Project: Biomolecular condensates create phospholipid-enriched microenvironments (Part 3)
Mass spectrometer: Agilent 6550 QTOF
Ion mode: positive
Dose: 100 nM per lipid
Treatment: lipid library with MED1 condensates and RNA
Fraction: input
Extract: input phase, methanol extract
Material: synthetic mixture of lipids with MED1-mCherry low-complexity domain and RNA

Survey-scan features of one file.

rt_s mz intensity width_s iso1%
1560 209.185 1.3e5 35 -
1561 165.086 5.9e4 35 -
1562 329.091 1.2e6 35 12
1562 279.154 8.0e4 35 -
1564 237.216 2.5e5 35 -
1565 253.138 7.2e4 35 -
1567 343.106 1.7e5 35 -
1567 295.198 1.3e5 36 -
1567 149.018 8.7e4 35 -
1568 302.191 1.1e5 34 -
1568 238.138 6.3e4 35 -
1570 309.201 2.1e5 34 -
1570 291.190 6.0e4 34 -
1572 251.232 3.9e5 35 -
1572 222.115 1.2e5 35 -
1573 310.198 2.4e5 36 -
1573 219.132 1.5e5 35 -
1573 310.230 1.2e5 36 -
1574 235.164 4.2e5 35 17
1577 329.098 1.2e6 47 -
1577 223.207 3.9e5 47 -
1577 237.222 2.5e5 47 -
1577 219.139 1.5e5 47 -
1577 310.237 1.2e5 47 -
1577 252.242 6.9e4 47 -
1580 315.081 2.9e5 47 -
1580 224.210 6.8e4 47 -
1581 343.112 1.7e5 47 -
1581 330.100 1.4e5 47 -
1581 302.197 1.1e5 47 -
1581 169.087 7.8e4 47 -
1582 225.144 1.3e6 35 14
1582 325.197 9.8e5 35 22
1582 294.201 6.0e5 34 -
1582 277.175 5.7e5 35 20
1582 315.075 2.9e5 34 -
1582 203.101 2.4e5 35 -
1582 309.114 1.6e5 34 10
1582 197.148 8.2e4 35 15
1582 249.103 8.1e4 34 -
1582 169.081 7.9e4 35 -
1582 252.235 7.2e4 35 -
1582 239.158 7.0e4 35 -
1582 293.170 1.4e6 35 20
1582 311.182 9.2e5 35 19
1582 221.112 8.2e5 35 -
1582 294.097 2.0e5 36 -
1582 322.128 1.6e5 35 -
1582 292.109 6.1e4 35 -
1582 257.170 6.0e4 35 25
1584 236.174 6.8e4 47 -
1586 326.205 2.1e5 47 -
1586 309.207 2.0e5 47 -
1586 238.117 7.9e4 47 -
1587 209.112 1.1e5 35 -
1589 203.108 2.3e5 47 -
1590 225.150 1.3e6 47 14
1590 325.203 9.5e5 47 -
1590 221.119 8.1e5 47 15
1590 294.208 5.8e5 47 -
1590 277.182 5.7e5 47 -
1590 310.204 2.4e5 47 -
1590 209.191 1.4e5 47 -
1590 279.161 7.6e4 47 -
1590 292.115 6.5e4 47 -
1590 257.176 6.1e4 47 26
1590 291.197 5.9e4 47 -
1590 238.144 5.9e4 47 -
1591 149.024 8.5e4 47 -
1591 239.164 7.2e4 47 -
1592 293.177 1.4e6 47 19
1592 235.171 4.1e5 47 -
1593 311.188 9.1e5 47 -
1593 237.114 5.0e5 47 -
1593 295.203 1.3e5 31 -
1593 253.145 7.1e4 47 -
1593 265.181 6.2e4 47 19
1595 311.182 9.3e5 12 19
1595 326.199 2.1e5 12 -
1595 59.055 1.7e5 12 -
1595 219.132 1.5e5 12 -
1595 209.112 1.1e5 12 -
1595 169.081 7.8e4 12 -
1595 224.203 6.7e4 12 -
1595 252.235 6.7e4 12 -
1598 238.111 7.4e4 12 -
1599 312.191 1.8e5 47 -
1601 253.138 6.8e4 12 -
1602 249.109 8.3e4 47 -
1603 307.110 7.7e6 12 -
1603 321.125 1.2e6 12 -
1603 237.107 5.0e5 12 -
1603 294.097 2.2e5 12 -
1603 235.088 1.5e5 12 11
1603 265.175 5.9e4 12 -
1615 307.116 7.8e6 47 -
1615 321.131 1.2e6 47 13
1615 294.103 2.3e5 47 -
1617 197.155 8.2e4 47 -
1617 269.140 5.4e4 47 18
1619 209.118 1.1e5 47 -
1620 309.120 1.6e5 47 -
1626 59.060 1.2e5 87 -
1627 203.108 2.2e5 87 -
1627 149.024 9.0e4 87 -
1629 330.100 1.2e5 87 -
1629 236.174 6.7e4 87 -
1630 291.197 5.8e4 87 -
1631 277.182 5.4e5 87 -
1631 310.237 1.1e5 87 -
1633 329.098 1.0e6 87 -
1633 326.205 2.1e5 87 -
1633 219.139 1.5e5 87 17
1634 197.148 8.4e4 14 -
1634 291.190 5.6e4 14 22
1636 253.145 7.1e4 87 -
1637 307.109 8.1e6 14 11
1637 293.170 1.4e6 14 18
1637 225.143 1.3e6 14 13
1637 321.124 1.3e6 14 13
1637 329.091 1.0e6 14 12
1637 325.196 9.4e5 14 22
1637 311.181 9.1e5 14 -
1637 221.112 7.9e5 14 15
1637 294.201 5.7e5 14 -
1637 277.175 5.4e5 14 19
1637 237.107 4.9e5 14 -
1637 235.164 4.1e5 14 16
1637 223.200 3.8e5 14 -
1637 251.231 3.7e5 14 19
1637 315.075 2.8e5 14 -
1637 310.197 2.3e5 14 -
1637 219.132 1.5e5 14 16
1637 209.184 1.3e5 14 -
1637 295.196 1.2e5 14 -
1637 310.230 1.1e5 14 -
1637 302.191 1.1e5 14 -
1637 169.080 7.8e4 14 -
1637 292.108 6.2e4 14 -
1637 257.169 6.1e4 14 -
1638 237.215 2.3e5 14 19
1638 161.090 2.3e5 14 14
1638 209.111 1.1e5 14 -
1638 279.154 7.5e4 14 -
1639 249.109 7.7e4 87 13
1639 224.210 6.5e4 87 -
1642 161.097 2.5e5 87 -
1642 238.144 5.8e4 87 -
1643 239.157 7.0e4 14 -
1644 293.093 2.3e6 14 11
1644 235.087 1.5e5 14 -
1644 224.203 6.6e4 14 -
1645 293.177 1.4e6 87 19
1645 325.203 9.3e5 87 -
1645 311.188 9.1e5 87 -
1645 235.171 4.0e5 87 -
1645 251.238 3.6e5 87 -
1645 237.223 2.4e5 87 -
1645 310.204 2.3e5 87 -
1645 209.118 1.2e5 87 -
1645 278.185 1.0e5 87 -
1645 239.164 7.4e4 87 -
1652 223.200 3.7e5 15 -
1652 309.113 1.7e5 15 -
1652 343.106 1.4e5 15 -
1652 239.157 6.7e4 15 -
1652 252.234 5.9e4 15 -
1655 293.170 1.4e6 15 18
1655 321.124 1.3e6 15 13
1655 225.143 1.3e6 15 14
1655 325.196 9.3e5 15 22
1655 311.181 8.9e5 15 20
1655 294.201 5.5e5 15 -
1655 277.175 5.3e5 15 -
1655 251.231 3.6e5 15 -
1655 161.090 2.3e5 15 -
1655 237.215 2.3e5 15 -
1655 310.197 2.2e5 15 -
1655 203.101 2.1e5 15 -
1655 309.200 1.9e5 15 -
1655 219.132 1.4e5 15 -
1655 209.184 1.2e5 15 -
1655 295.196 1.2e5 15 -
1655 209.111 1.1e5 15 -
1655 249.102 7.6e4 15 -
1655 224.203 6.4e4 15 -
1655 257.169 5.8e4 15 -
1655 265.174 5.6e4 15 -
1658 307.109 8.1e6 15 -
1658 221.112 7.5e5 15 -
1658 237.107 4.9e5 15 15
1658 235.164 4.0e5 15 17
1658 310.230 1.1e5 15 -
1658 302.191 1.0e5 15 18
1658 278.178 9.9e4 15 -
1658 59.055 8.6e4 15 -
1658 169.080 7.3e4 15 -
1658 253.138 6.7e4 15 -
1658 269.133 5.4e4 15 -
1659 315.075 2.9e5 15 -
